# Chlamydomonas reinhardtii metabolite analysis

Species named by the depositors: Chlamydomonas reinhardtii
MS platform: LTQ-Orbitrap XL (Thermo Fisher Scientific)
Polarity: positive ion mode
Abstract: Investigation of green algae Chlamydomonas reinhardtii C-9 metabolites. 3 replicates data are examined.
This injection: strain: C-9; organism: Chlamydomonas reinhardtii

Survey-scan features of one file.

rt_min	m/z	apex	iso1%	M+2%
10.74	603.3712	7.4e4	-	-
10.74	1226.3179	3.8e4	93	-
10.74	1227.8227	3.6e4	-	-
10.79	152.0536	1.4e5	-	-
10.79	1599.8162	9.3e4	89	-
10.79	247.1110	8.3e4	-	-
10.79	202.0644	4.8e4	-	-
10.79	795.3102	3.3e4	-	-
10.79	330.2022	3.3e4	-	-
10.84	1592.1570	2.0e5	284	-
10.84	1194.6206	1.8e5	118	-
10.84	415.1974	1.6e5	-	-
10.84	1195.3721	1.6e5	-	-
10.84	170.0964	1.6e5	-	-
10.84	359.2287	1.5e5	19	-
10.84	1600.1509	1.3e5	38	-
10.84	420.6680	1.1e5	-	-
10.84	178.0355	1.1e5	-	-
10.84	472.3127	1.0e5	29	-
10.84	345.2131	7.8e4	-	-
10.84	1194.3696	7.4e4	-	-
10.84	1597.8327	7.2e4	186	-
10.84	871.2418	6.2e4	-	-
10.84	154.0263	6.0e4	-	-
10.84	1200.3641	5.1e4	-	-
10.84	373.0657	5.0e4	-	-
10.84	1204.6084	4.4e4	-	-
10.84	171.1128	4.3e4	-	-
10.84	903.4296	4.2e4	93	-
10.89	1600.4859	1.2e5	-	-
10.89	162.0583	7.2e4	-	-
10.89	436.6313	5.8e4	56	-
10.89	612.2084	3.5e4	-	-
10.93	1876.2512	6.2e4	-	-
10.93	1141.3668	3.9e4	-	-
10.93	744.4250	3.8e4	-	-
10.93	1694.8508	3.2e4	-	-
10.93	376.0261	3.2e4	-	-
10.97	295.1286	1.7e5	-	-
10.97	318.2022	1.6e5	-	-
